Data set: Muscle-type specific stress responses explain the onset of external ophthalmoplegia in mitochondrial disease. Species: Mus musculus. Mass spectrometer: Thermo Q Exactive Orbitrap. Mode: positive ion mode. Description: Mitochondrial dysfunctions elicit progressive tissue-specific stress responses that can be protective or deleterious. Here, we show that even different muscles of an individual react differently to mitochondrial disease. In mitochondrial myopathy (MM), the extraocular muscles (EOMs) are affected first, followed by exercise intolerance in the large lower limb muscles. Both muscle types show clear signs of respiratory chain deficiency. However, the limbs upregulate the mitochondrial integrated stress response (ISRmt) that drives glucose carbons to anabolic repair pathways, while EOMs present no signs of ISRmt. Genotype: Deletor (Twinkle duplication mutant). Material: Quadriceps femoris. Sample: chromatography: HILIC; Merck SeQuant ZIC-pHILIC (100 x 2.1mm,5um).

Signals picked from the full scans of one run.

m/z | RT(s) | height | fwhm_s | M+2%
59.061 | 896 | 1.8e6 | 15 | -
83.060 | 898 | 1.5e6 | 7 | -
123.594 | 898 | 1.1e6 | 13 | -
247.179 | 898 | 5.2e5 | 15 | -
136.022 | 898 | 3.6e5 | 114 | -
139.123 | 898 | 3.4e5 | 31 | -
124.096 | 898 | 1.4e5 | 12 | -
194.139 | 898 | 1.1e5 | 21 | -
133.105 | 898 | 9.4e4 | 23 | -
104.071 | 899 | 1.4e6 | 6 | -
290.171 | 899 | 2.0e5 | 15 | -
203.223 | 900 | 8.5e5 | 17 | -
169.095 | 900 | 4.1e5 | 20 | -
210.109 | 900 | 3.7e5 | 18 | 49
58.065 | 900 | 2.6e5 | 15 | -
212.087 | 900 | 1.1e5 | 30 | -
168.069 | 900 | 1.1e5 | 19 | -
457.269 | 900 | 1.1e5 | 9 | -
246.079 | 900 | 1.1e5 | 9 | -
58.064 | 900 | 9.4e4 | 14 | -
246.202 | 900 | 8.5e4 | 9 | -
147.122 | 900 | 8.3e4 | 12 | -
130.081 | 900 | 7.9e4 | 6 | -
61.040 | 901 | 1.1e6 | 15 | -
132.077 | 901 | 9.4e5 | 74 | -
413.165 | 901 | 2.5e5 | 14 | -
251.135 | 901 | 2.1e5 | 19 | -
214.099 | 901 | 1.9e5 | 25 | -
212.085 | 901 | 1.4e5 | 33 | -
207.092 | 901 | 1.0e5 | 17 | -
130.091 | 901 | 8.8e4 | 12 | -
84.081 | 904 | 1.9e6 | 9 | -
83.060 | 904 | 1.6e6 | 7 | -
300.690 | 904 | 7.0e5 | 18 | -
59.061 | 905 | 1.7e6 | 8 | -
358.201 | 905 | 1.7e6 | 13 | 4
293.218 | 905 | 9.5e5 | 11 | -
129.102 | 905 | 7.3e5 | 14 | -
95.060 | 905 | 4.2e5 | 32 | -
60.045 | 905 | 2.1e5 | 80 | -
340.190 | 905 | 1.1e5 | 13 | -
315.188 | 906 | 4.0e5 | 14 | 17
147.107 | 906 | 2.6e5 | 14 | -
99.092 | 906 | 8.6e4 | 15 | -
301.191 | 907 | 2.5e5 | 14 | -
128.071 | 907 | 2.0e5 | 20 | -
252.163 | 911 | 2.2e5 | 12 | -
267.059 | 912 | 3.0e5 | 27 | -
56.050 | 912 | 1.2e5 | 36 | -
174.124 | 912 | 8.9e4 | 14 | -
83.060 | 913 | 1.8e6 | 29 | -
123.055 | 913 | 1.4e6 | 26 | -
61.040 | 913 | 1.2e6 | 23 | -
88.076 | 913 | 4.5e5 | 217 | -
365.036 | 913 | 1.2e5 | 28 | -
212.108 | 921 | 8.4e4 | 18 | -
357.934 | 925 | 9.9e4 | 18 | -
205.004 | 926 | 1.6e5 | 23 | -
104.071 | 927 | 1.9e6 | 39 | -
59.061 | 927 | 1.7e6 | 44 | -
123.055 | 927 | 1.3e6 | 13 | -
141.051 | 927 | 4.1e5 | 8 | -
95.060 | 927 | 2.8e5 | 37 | -
300.984 | 927 | 2.0e5 | 56 | -
166.065 | 927 | 1.1e5 | 364 | -
158.093 | 932 | 2.5e5 | 6 | -
114.066 | 933 | 2.2e6 | 9 | -
175.110 | 935 | 3.6e5 | 17 | -
70.065 | 937 | 3.2e5 | 5 | -
175.108 | 937 | 1.5e5 | 11 | -
60.057 | 937 | 8.2e4 | 7 | -
158.093 | 938 | 1.4e6 | 7 | -
175.113 | 938 | 4.7e5 | 14 | -
175.111 | 938 | 4.6e5 | 17 | -
60.045 | 938 | 1.9e5 | 11 | -
127.098 | 938 | 1.6e5 | 15 | -
175.183 | 938 | 1.2e5 | 12 | -
336.092 | 938 | 1.2e5 | 17 | -
235.098 | 938 | 1.1e5 | 15 | -
175.131 | 938 | 9.3e4 | 14 | -
60.056 | 939 | 9.3e4 | 14 | -
386.207 | 940 | 5.7e5 | 12 | -
349.231 | 940 | 2.6e5 | 9 | -
219.109 | 942 | 1.9e6 | 14 | -
176.116 | 942 | 9.7e5 | 15 | -
130.098 | 942 | 4.4e5 | 17 | -
70.065 | 942 | 3.6e5 | 13 | -
203.223 | 942 | 3.5e5 | 14 | -
197.101 | 942 | 2.0e5 | 15 | -
295.065 | 942 | 1.7e5 | 15 | -
393.042 | 942 | 1.2e5 | 19 | -
144.982 | 942 | 1.1e5 | 178 | -
238.115 | 943 | 4.6e5 | 15 | 16
58.065 | 943 | 1.2e5 | 20 | -
175.125 | 944 | 4.1e5 | 13 | -
209.154 | 944 | 1.7e5 | 30 | -
225.131 | 945 | 2.4e5 | 292 | -
193.134 | 945 | 1.8e5 | 7 | -
175.059 | 945 | 1.3e5 | 11 | -
138.028 | 945 | 1.1e5 | 12 | -
104.071 | 946 | 1.2e6 | 7 | -
61.040 | 946 | 1.1e6 | 13 | -
69.045 | 946 | 2.5e5 | 202 | -
159.610 | 946 | 9.2e4 | 15 | -
83.060 | 952 | 1.4e6 | 32 | -
123.055 | 955 | 1.1e6 | 13 | -
123.040 | 959 | 1.9e6 | 17 | -
143.040 | 959 | 3.4e5 | 84 | -
58.065 | 959 | 8.2e4 | 19 | -
104.071 | 961 | 1.4e6 | 19 | -
61.040 | 961 | 1.1e6 | 12 | -
141.051 | 964 | 4.4e5 | 37 | -
104.071 | 969 | 1.5e6 | 26 | -
123.055 | 969 | 1.4e6 | 23 | -
61.040 | 969 | 1.1e6 | 10 | -
90.055 | 969 | 6.8e5 | 44 | -
141.051 | 969 | 4.7e5 | 36 | -
189.135 | 969 | 1.2e5 | 17 | -
100.112 | 969 | 1.2e5 | 62 | -
59.061 | 974 | 1.7e6 | 23 | -
139.123 | 975 | 4.5e5 | 89 | -
123.040 | 976 | 1.9e6 | 11 | -
178.134 | 976 | 1.9e5 | 55 | -
255.098 | 977 | 1.2e5 | 34 | -
259.957 | 982 | 1.2e5 | 67 | -
112.087 | 985 | 1.6e6 | 14 | -
59.061 | 989 | 1.6e6 | 25 | -
83.060 | 989 | 1.2e6 | 13 | -
143.040 | 995 | 5.5e5 | 55 | -
139.123 | 995 | 5.1e5 | 62 | -
137.046 | 995 | 4.2e5 | 84 | -
82.014 | 995 | 2.3e5 | 243 | -
221.017 | 995 | 1.5e5 | 113 | -
56.050 | 995 | 1.1e5 | 199 | -
138.028 | 995 | 1.0e5 | 13 | -
203.007 | 997 | 1.2e6 | 31 | 12
164.067 | 997 | 7.4e5 | 453 | -
125.038 | 997 | 3.6e5 | 423 | -
139.018 | 997 | 2.5e5 | 279 | -
195.088 | 997 | 2.2e5 | 18 | -
260.997 | 997 | 1.6e5 | 37 | 24
218.984 | 997 | 1.4e5 | 32 | -
176.962 | 997 | 1.3e5 | 18 | -
199.990 | 997 | 1.2e5 | 17 | -
58.065 | 997 | 1.0e5 | 26 | -
244.033 | 997 | 1.0e5 | 36 | -
186.197 | 997 | 8.0e4 | 17 | -
201.973 | 997 | 8.0e4 | 67 | -
83.060 | 1000 | 1.1e6 | 6 | -
137.071 | 1003 | 1.2e6 | 11 | -
137.071 | 1007 | 1.3e6 | 13 | -
83.060 | 1007 | 1.2e6 | 18 | -
112.087 | 1007 | 1.2e6 | 22 | -
74.060 | 1007 | 4.4e5 | 164 | -
59.061 | 1013 | 1.6e6 | 12 | -
141.051 | 1022 | 4.5e5 | 22 | -
58.065 | 1024 | 7.9e4 | 6 | -
112.087 | 1029 | 6.7e5 | 7 | -
212.104 | 1030 | 1.1e5 | 36 | -
104.071 | 1034 | 1.3e6 | 49 | -
61.040 | 1034 | 1.3e6 | 83 | -
83.060 | 1034 | 1.0e6 | 22 | -
74.095 | 1034 | 8.8e4 | 23 | -
143.040 | 1042 | 5.3e5 | 24 | -
59.061 | 1043 | 1.6e6 | 18 | -
83.060 | 1043 | 1.1e6 | 45 | -
104.071 | 1052 | 1.4e6 | 35 | -
123.055 | 1052 | 1.3e6 | 71 | -
132.077 | 1052 | 3.0e5 | 110 | -
59.061 | 1053 | 1.6e6 | 10 | -
90.055 | 1053 | 6.2e5 | 147 | -
59.061 | 1061 | 1.7e6 | 20 | -
212.085 | 1065 | 1.3e5 | 68 | -
139.123 | 1072 | 4.8e5 | 19 | -
59.061 | 1079 | 1.6e6 | 5 | -
123.055 | 1084 | 1.3e6 | 10 | -
139.123 | 1085 | 4.8e5 | 14 | -
59.061 | 1090 | 1.6e6 | 17 | -
123.055 | 1092 | 1.3e6 | 19 | -
139.123 | 1092 | 5.4e5 | 42 | -
136.022 | 1092 | 4.6e5 | 111 | -
291.640 | 1095 | 1.2e5 | 23 | -
241.155 | 1096 | 2.6e5 | 196 | -
201.030 | 1096 | 1.7e5 | 11 | -
212.106 | 1096 | 1.6e5 | 22 | -
196.080 | 1096 | 1.3e5 | 51 | -
212.085 | 1096 | 1.1e5 | 13 | -
58.065 | 1096 | 1.0e5 | 95 | -
59.061 | 1098 | 1.6e6 | 5 | -
59.061 | 1103 | 1.6e6 | 5 | -
61.040 | 1103 | 1.1e6 | 11 | -
112.087 | 1107 | 3.4e5 | 13 | -
59.061 | 1108 | 1.7e6 | 5 | -
123.055 | 1109 | 1.3e6 | 25 | -
141.051 | 1109 | 5.1e5 | 89 | -
136.022 | 1109 | 4.1e5 | 92 | -
137.046 | 1109 | 3.3e5 | 172 | -
212.106 | 1109 | 1.2e5 | 32 | -
114.066 | 1114 | 2.1e6 | 6 | -
112.087 | 1118 | 3.3e5 | 31 | -
59.061 | 1119 | 1.8e6 | 12 | -
59.061 | 1122 | 1.5e6 | 7 | -
212.087 | 1126 | 1.0e5 | 28 | -
160.076 | 1128 | 1.4e5 | 67 | -
114.066 | 1140 | 2.0e6 | 7 | -
180.003 | 1145 | 8.8e4 | 48 | -
61.040 | 1146 | 1.3e6 | 18 | -
124.041 | 1146 | 2.8e5 | 60 | -
141.051 | 1147 | 5.4e5 | 93 | -
143.049 | 1147 | 8.7e4 | 213 | -
59.061 | 1152 | 1.6e6 | 19 | -
119.040 | 1153 | 5.9e5 | 74 | -
139.018 | 1155 | 2.6e5 | 150 | -
83.060 | 1156 | 8.4e5 | 25 | -
139.123 | 1156 | 5.9e5 | 8 | -
143.049 | 1164 | 8.5e4 | 13 | -
124.042 | 1168 | 2.2e5 | 14 | -
139.123 | 1173 | 5.6e5 | 11 | -
123.055 | 1179 | 1.4e6 | 69 | -
61.040 | 1179 | 1.4e6 | 30 | -
104.071 | 1179 | 1.3e6 | 8 | -
119.040 | 1179 | 5.6e5 | 56 | -
59.061 | 1180 | 1.6e6 | 5 | -
83.060 | 1180 | 8.1e5 | 37 | -
143.040 | 1180 | 7.9e5 | 171 | -
124.041 | 1180 | 2.6e5 | 20 | -
82.014 | 1180 | 2.5e5 | 191 | -
198.001 | 1180 | 1.9e5 | 10 | -
193.134 | 1180 | 1.6e5 | 10 | -
201.030 | 1180 | 1.3e5 | 10 | -
212.085 | 1180 | 1.1e5 | 38 | -
58.065 | 1180 | 1.0e5 | 102 | -
102.013 | 1180 | 1.0e5 | 176 | -
102.128 | 1180 | 9.2e4 | 91 | -
212.087 | 1181 | 1.1e5 | 80 | -
120.024 | 1188 | 9.0e4 | 183 | -
136.076 | 1192 | 9.2e4 | 297 | -
74.095 | 1194 | 1.7e5 | 6 | -
166.046 | 1197 | 3.7e5 | 44 | 17
300.646 | 1197 | 2.1e5 | 120 | -
197.017 | 1197 | 1.7e5 | 183 | -
247.983 | 1197 | 1.6e5 | 132 | -
203.994 | 1197 | 1.3e5 | 24 | -
285.200 | 1197 | 1.1e5 | 13 | -
225.021 | 1197 | 8.6e4 | 165 | -
212.106 | 1198 | 1.1e5 | 86 | -
59.061 | 1203 | 2.0e6 | 16 | -
136.022 | 1203 | 4.0e5 | 16 | -
83.060 | 1204 | 5.6e5 | 8 | -
61.040 | 1205 | 1.2e6 | 8 | -
123.055 | 1211 | 1.4e6 | 18 | -
104.071 | 1211 | 1.2e6 | 20 | -
84.044 | 1215 | 1.2e5 | 97 | -
102.055 | 1216 | 8.8e4 | 151 | -
100.024 | 1218 | 1.2e5 | 214 | -
97.991 | 1219 | 1.7e5 | 368 | -
139.123 | 1223 | 5.7e5 | 8 | -
181.031 | 1223 | 3.1e5 | 19 | -
212.087 | 1223 | 1.3e5 | 12 | -
199.042 | 1223 | 1.2e5 | 20 | -
270.148 | 1223 | 1.1e5 | 21 | -
275.091 | 1223 | 8.5e4 | 23 | -
139.123 | 1226 | 6.0e5 | 19 | -
231.116 | 1228 | 1.1e5 | 29 | -
212.106 | 1228 | 1.0e5 | 23 | -
74.099 | 1228 | 9.2e4 | 19 | -
424.363 | 1228 | 7.9e4 | 14 | -
60.058 | 1229 | 1.3e5 | 18 | -
59.062 | 1229 | 1.2e5 | 18 | -
394.353 | 1230 | 1.2e5 | 14 | -
223.064 | 1231 | 1.6e5 | 15 | -
122.006 | 1231 | 1.3e5 | 23 | -
143.154 | 1231 | 1.2e5 | 205 | -
215.094 | 1231 | 1.2e5 | 85 | -
331.002 | 1231 | 1.2e5 | 23 | -
199.170 | 1231 | 9.6e4 | 20 | -
177.055 | 1232 | 1.6e5 | 14 | -
327.008 | 1234 | 3.6e5 | 21 | 95
350.327 | 1234 | 1.7e5 | 19 | -
149.023 | 1235 | 5.6e5 | 16 | -
279.159 | 1235 | 4.5e5 | 16 | -
391.284 | 1235 | 2.2e5 | 18 | -
371.316 | 1235 | 1.8e5 | 20 | -
436.342 | 1235 | 1.2e5 | 17 | -
324.217 | 1235 | 1.1e5 | 8 | -
239.128 | 1235 | 1.1e5 | 23 | -
428.276 | 1235 | 1.0e5 | 21 | -
306.300 | 1235 | 1.0e5 | 14 | -
488.395 | 1235 | 9.0e4 | 14 | -
388.342 | 1235 | 8.8e4 | 14 | -
416.373 | 1235 | 8.4e4 | 17 | -
464.374 | 1235 | 8.2e4 | 20 | -
203.223 | 1236 | 2.4e5 | 19 | -
516.426 | 1236 | 1.6e5 | 16 | -
223.097 | 1236 | 1.5e5 | 13 | -
163.075 | 1236 | 1.2e5 | 16 | -
186.944 | 1236 | 1.2e5 | 19 | -
60.058 | 1236 | 1.2e5 | 12 | -
158.165 | 1236 | 1.0e5 | 43 | -
123.055 | 1237 | 1.5e6 | 21 | -
72.081 | 1237 | 4.6e5 | 91 | -
115.123 | 1237 | 3.5e5 | 24 | -
113.107 | 1237 | 3.3e5 | 22 | -
69.045 | 1237 | 2.7e5 | 149 | -
111.092 | 1237 | 2.1e5 | 18 | -
238.180 | 1237 | 9.0e4 | 18 | -
149.060 | 1237 | 8.6e4 | 14 | -
172.133 | 1237 | 8.0e4 | 20 | -
142.948 | 1238 | 1.5e5 | 42 | -
237.196 | 1238 | 1.3e5 | 19 | -
200.128 | 1238 | 9.8e4 | 25 | -
123.055 | 1242 | 1.3e6 | 60 | -
419.316 | 1242 | 1.5e5 | 24 | -
544.457 | 1242 | 1.3e5 | 16 | -
172.170 | 1242 | 1.1e5 | 20 | -
144.138 | 1242 | 8.4e4 | 22 | -
256.264 | 1243 | 1.8e5 | 13 | -
228.232 | 1243 | 1.7e5 | 22 | -
200.201 | 1243 | 1.2e5 | 14 | -
680.480 | 1243 | 1.1e5 | 12 | -
184.181 | 1247 | 1.6e5 | 28 | -
210.197 | 1247 | 1.2e5 | 24 | -
225.196 | 1247 | 1.2e5 | 11 | -
212.212 | 1247 | 1.1e5 | 48 | -
182.165 | 1247 | 1.1e5 | 18 | -
187.127 | 1247 | 9.8e4 | 11 | -
122.097 | 1247 | 9.5e4 | 25 | -
236.074 | 1247 | 8.3e4 | 22 | -
83.060 | 1248 | 1.7e6 | 20 | -
164.930 | 1248 | 1.4e5 | 38 | -
146.980 | 1249 | 1.7e5 | 76 | -
81.045 | 1250 | 2.6e5 | 20 | -
202.180 | 1255 | 1.0e6 | 35 | -
181.170 | 1255 | 1.9e5 | 7 | -
158.097 | 1255 | 1.4e5 | 13 | -
167.154 | 1255 | 8.4e4 | 33 | -
114.066 | 1265 | 2.0e6 | 6 | -
198.128 | 1268 | 1.2e5 | 13 | -
227.064 | 1271 | 1.9e5 | 19 | -
82.053 | 1273 | 1.0e6 | 25 | -
82.053 | 1279 | 1.2e6 | 6 | -
82.053 | 1284 | 1.3e6 | 5 | -
104.071 | 1284 | 1.0e6 | 27 | -
81.045 | 1284 | 5.8e5 | 36 | -
139.988 | 1289 | 2.0e5 | 19 | -
193.002 | 1289 | 1.9e5 | 69 | -
194.998 | 1289 | 7.9e4 | 20 | -
82.053 | 1295 | 1.5e6 | 13 | -
104.071 | 1295 | 1.1e6 | 24 | -
81.045 | 1295 | 6.0e5 | 17 | -
100.076 | 1295 | 5.4e5 | 53 | -
64.016 | 1301 | 6.4e5 | 62 | -
114.066 | 1307 | 2.1e6 | 18 | -
82.053 | 1307 | 1.4e6 | 11 | -
178.986 | 1308 | 1.2e5 | 58 | -
82.053 | 1313 | 1.4e6 | 10 | -
100.076 | 1314 | 4.6e5 | 6 | -
138.066 | 1314 | 2.5e5 | 58 | -
104.071 | 1325 | 9.3e5 | 14 | -
82.053 | 1328 | 1.7e6 | 11 | -
114.066 | 1337 | 2.1e6 | 6 | -
82.053 | 1337 | 1.6e6 | 8 | -
123.055 | 1340 | 1.1e6 | 53 | -
81.045 | 1340 | 8.0e5 | 36 | -
90.055 | 1340 | 5.1e5 | 124 | -
123.079 | 1340 | 1.4e5 | 13 | -
59.061 | 1341 | 2.2e6 | 8 | -
128.954 | 1350 | 9.8e5 | 65 | -
59.061 | 1353 | 1.9e6 | 8 | -
59.061 | 1359 | 2.1e6 | 6 | -
104.071 | 1359 | 7.8e5 | 8 | -
114.066 | 1365 | 2.2e6 | 19 | -
128.954 | 1365 | 1.2e6 | 18 | -
123.055 | 1365 | 9.9e5 | 72 | -
104.071 | 1365 | 9.0e5 | 19 | -
82.053 | 1367 | 1.7e6 | 5 | -
81.045 | 1367 | 6.9e5 | 18 | -
59.061 | 1370 | 1.8e6 | 5 | -
114.066 | 1378 | 1.9e6 | 15 | -
59.061 | 1379 | 1.6e6 | 8 | -
128.954 | 1381 | 1.4e6 | 15 | -
82.053 | 1383 | 1.4e6 | 5 | -
82.053 | 1391 | 1.6e6 | 8 | -
82.053 | 1401 | 1.5e6 | 10 | -
81.045 | 1405 | 7.7e5 | 30 | -
64.016 | 1411 | 1.6e6 | 43 | -
114.066 | 1420 | 1.6e6 | 7 | -
62.982 | 1420 | 1.1e6 | 66 | -
128.954 | 1423 | 2.2e6 | 40 | -
114.066 | 1426 | 1.6e6 | 5 | -
114.066 | 1434 | 1.7e6 | 8 | -
81.045 | 1434 | 6.2e5 | 7 | -
82.053 | 1438 | 1.6e6 | 23 | -
62.982 | 1438 | 1.4e6 | 16 | -
